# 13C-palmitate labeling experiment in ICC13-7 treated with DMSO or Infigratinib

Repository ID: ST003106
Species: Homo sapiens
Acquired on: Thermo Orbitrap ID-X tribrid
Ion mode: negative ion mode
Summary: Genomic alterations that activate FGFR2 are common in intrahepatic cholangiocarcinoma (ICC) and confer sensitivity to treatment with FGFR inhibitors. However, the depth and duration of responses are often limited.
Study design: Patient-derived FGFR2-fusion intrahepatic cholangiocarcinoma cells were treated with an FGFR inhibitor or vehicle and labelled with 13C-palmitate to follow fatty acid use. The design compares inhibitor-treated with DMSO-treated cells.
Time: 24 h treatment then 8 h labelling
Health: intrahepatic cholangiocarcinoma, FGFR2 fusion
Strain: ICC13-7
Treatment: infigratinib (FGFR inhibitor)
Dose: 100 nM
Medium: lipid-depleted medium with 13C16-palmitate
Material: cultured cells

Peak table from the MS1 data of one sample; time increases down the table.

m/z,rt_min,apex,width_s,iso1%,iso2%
116.929,8.78,1.0e5,14,-,-
371.155,8.84,1.5e6,23,12,-
299.122,8.84,5.5e5,23,10,-
143.057,8.84,3.9e5,37,-,-
407.131,8.84,1.8e5,28,-,-
167.034,8.84,1.3e5,10,-,-
257.070,8.84,8.2e4,33,-,-
175.043,8.86,1.3e6,15,1,-
137.105,8.86,8.5e5,14,-,-
136.892,8.86,3.8e5,10,-,-
124.991,8.86,1.4e5,19,-,-
136.892,8.92,1.2e6,14,-,-
215.090,8.92,9.1e5,23,6,-
323.099,8.92,8.4e5,23,8,27
71.025,8.92,7.0e5,19,-,-
419.187,8.92,3.6e5,19,-,-
167.034,8.92,2.0e5,9,-,-
227.090,8.92,1.6e5,19,-,-
237.091,8.92,1.3e5,14,-,-
575.251,8.92,1.3e5,19,17,-
333.128,8.92,1.2e5,19,-,-
499.194,8.92,1.0e5,19,31,-
262.152,8.92,9.6e4,19,-,-
288.119,8.92,9.4e4,19,-,-
134.895,8.94,1.1e6,14,-,-
131.091,8.94,5.8e5,18,3,-
135.895,8.94,1.2e5,10,-,-
137.105,9.00,8.6e5,13,-,-
247.041,9.00,5.6e5,51,6,33
124.991,9.00,4.6e5,18,-,-
395.131,9.00,4.1e5,19,-,-
397.128,9.00,1.3e5,19,-,-
175.043,9.01,1.2e6,9,22,8
136.892,9.01,3.8e5,9,-,-
119.035,9.01,8.6e4,41,-,-
132.900,9.08,1.4e5,9,-,-
479.163,9.08,1.2e5,42,-,-
94.981,9.08,8.8e4,14,-,-
134.895,9.09,1.1e6,10,-,-
135.895,9.15,4.6e5,9,-,-
251.066,9.15,2.1e5,23,-,-
236.060,9.15,1.6e5,23,-,-
148.044,9.15,1.2e5,9,8,-
128.033,9.15,1.0e5,13,-,-
129.039,9.17,5.3e5,18,2,-
132.900,9.17,2.1e5,9,-,-
431.187,9.23,6.4e5,27,15,-
116.929,9.23,4.1e5,37,-,-
130.088,9.23,1.3e5,9,-,-
340.107,9.23,1.2e5,23,-,-
150.017,9.23,1.1e5,17,-,-
467.163,9.23,1.1e5,37,-,-
344.132,9.23,1.0e5,18,-,-
94.982,9.23,9.0e4,18,-,-
136.892,9.24,1.5e6,18,-,-
135.895,9.24,3.8e5,22,8,38
164.012,9.24,1.3e5,10,12,38
129.032,9.24,9.2e4,10,-,-
351.141,9.30,1.8e5,23,-,-
669.285,9.30,1.2e5,18,-,-
503.219,9.30,1.2e5,41,-,-
136.892,9.32,8.5e5,17,-,-
258.075,9.38,1.3e6,18,8,30
130.087,9.38,6.8e5,14,-,-
460.197,9.38,3.8e5,23,23,-
449.163,9.38,2.6e5,52,-,-
154.058,9.38,2.3e5,14,-,-
259.073,9.38,1.8e5,28,-,-
497.172,9.38,1.2e5,28,-,-
175.043,9.39,1.5e6,19,-,-
129.039,9.39,1.0e6,13,-,-
148.044,9.39,1.0e6,14,5,-
136.892,9.39,6.0e5,9,-,-
116.929,9.39,2.0e5,17,-,-
134.895,9.45,1.6e6,9,-,-
476.193,9.45,8.6e5,14,-,-
129.039,9.45,6.7e5,9,-,-
239.096,9.45,6.6e5,14,-,-
134.895,9.47,3.5e5,9,-,-
148.044,9.47,1.7e5,24,-,-
203.083,9.53,6.9e5,19,-,-
216.114,9.53,4.6e5,19,-,-
237.086,9.53,3.5e5,34,-,-
79.957,9.53,1.0e5,25,-,-
525.221,9.53,9.7e4,24,-,-
103.040,9.53,8.3e4,14,-,-
134.895,9.55,2.9e5,10,-,-
175.043,9.62,9.7e5,14,-,-
130.087,9.62,2.6e5,30,-,-
136.892,9.62,2.5e5,15,-,-
513.221,9.62,1.6e5,20,-,-
237.077,9.62,8.6e4,15,-,-
237.095,9.70,1.6e6,25,22,110
713.288,9.70,8.5e5,30,25,8
134.895,9.70,5.8e5,15,-,-
237.098,9.70,3.0e5,20,-,-
237.080,9.70,2.7e5,20,-,-
237.082,9.70,2.5e5,20,-,-
237.101,9.70,2.2e5,20,-,-
136.892,9.70,1.9e5,15,-,-
951.386,9.70,1.9e5,30,-,-
146.046,9.70,1.2e5,10,-,-
135.895,9.70,1.1e5,10,-,-
128.035,9.72,3.2e5,20,-,-
176.047,9.72,9.1e4,20,-,-
299.092,9.79,1.1e6,30,-,-
146.046,9.79,2.9e5,15,4,10
187.072,9.79,2.1e5,11,-,-
128.035,9.79,1.6e5,20,-,-
189.079,9.79,1.0e5,10,-,-
476.188,9.79,8.2e4,20,-,-
237.095,9.87,1.4e6,29,24,84
76.970,9.87,7.0e5,34,-,-
146.046,9.87,5.5e5,15,2,9
237.098,9.87,2.7e5,15,-,-
128.035,9.87,1.7e5,15,-,-
134.895,9.88,8.4e5,19,-,-
189.079,9.88,6.8e5,13,6,-
116.929,9.88,2.3e5,14,-,-
441.188,9.95,1.6e6,14,13,3
175.043,9.95,1.4e6,10,2,4
187.072,9.95,1.2e6,13,14,-
146.046,9.95,1.1e6,10,-,-
241.064,9.95,7.0e5,14,-,-
143.057,9.95,6.0e5,10,-,-
203.090,9.95,4.2e5,19,-,-
131.058,9.95,2.9e5,9,-,-
148.053,9.95,2.7e5,9,2,-
255.233,9.95,9.5e4,69,-,-
146.046,9.96,7.6e5,14,-,-
132.900,9.96,2.7e5,14,-,-
151.061,9.96,2.2e5,10,-,-
144.030,9.96,1.2e5,9,5,-
130.087,9.96,1.2e5,19,10,-
135.895,10.02,7.4e5,10,3,24
146.046,10.02,3.5e5,13,-,-
323.099,10.02,2.9e5,18,-,-
287.122,10.02,2.6e5,23,-,-
114.056,10.02,2.1e5,5,10,4
325.096,10.02,1.1e5,18,-,-
203.067,10.02,9.4e4,46,-,-
175.043,10.04,1.2e6,22,3,-
116.072,10.04,1.0e6,14,8,-
151.061,10.04,2.7e5,19,-,-
122.086,10.04,2.4e5,18,-,-
130.087,10.04,1.9e5,46,6,-
132.900,10.04,1.8e5,19,-,-
216.099,10.10,1.2e5,18,-,-
135.895,10.12,6.6e5,9,5,1
151.061,10.12,4.8e5,9,5,1
122.085,10.12,1.9e5,14,-,-
98.967,10.18,1.4e6,28,-,-
114.056,10.18,1.3e6,14,0,1
383.131,10.18,2.4e5,23,9,32
116.929,10.18,2.0e5,23,-,-
103.015,10.18,1.7e5,14,-,-
347.154,10.18,1.3e5,18,7,-
116.072,10.19,1.3e6,9,4,-
187.038,10.19,9.1e5,9,3,34
114.056,10.19,8.9e5,18,1,2
135.895,10.19,4.7e5,9,8,28
132.900,10.19,3.1e5,23,-,-
114.056,10.25,1.4e6,14,0,1
151.061,10.25,4.8e5,14,5,1
395.131,10.25,2.7e5,32,10,28
359.154,10.25,1.5e5,37,10,-
187.038,10.27,7.5e5,18,-,-
120.070,10.27,1.0e5,18,-,-
171.066,10.33,3.3e5,9,16,-
135.895,10.35,7.1e5,14,0,19
116.072,10.35,1.7e5,27,-,-
136.892,10.41,1.3e6,14,-,-
175.043,10.41,9.0e5,19,-,-
173.057,10.41,7.2e5,5,-,-
189.035,10.41,2.0e5,13,-,-
208.935,10.41,8.2e4,37,-,-
171.066,10.42,7.0e5,9,8,-
313.096,10.48,4.3e5,18,-,-
215.090,10.48,1.4e5,18,-,-
143.057,10.48,1.3e5,10,-,-
275.122,10.48,1.2e5,23,-,-
312.102,10.48,8.9e4,18,-,-
203.090,10.48,8.9e4,23,-,-
132.900,10.50,2.4e5,14,-,-
173.058,10.50,1.6e5,14,-,-
116.929,10.50,1.6e5,18,-,-
134.897,10.50,8.5e4,27,-,-
155.046,10.56,8.4e5,10,12,25
174.060,10.57,5.2e5,14,18,6
196.075,10.57,1.5e5,9,-,-
155.046,10.64,1.5e6,8,6,14
94.981,10.64,1.1e6,56,-,-
135.895,10.64,7.2e5,18,-,-
157.053,10.64,6.8e5,13,3,-
146.082,10.64,6.5e5,8,-,-
101.024,10.64,3.3e5,10,12,-
198.072,10.64,3.2e5,14,-,-
137.892,10.64,2.1e5,17,5,-
467.163,10.64,1.5e5,32,12,29
114.020,10.64,1.5e5,13,-,-
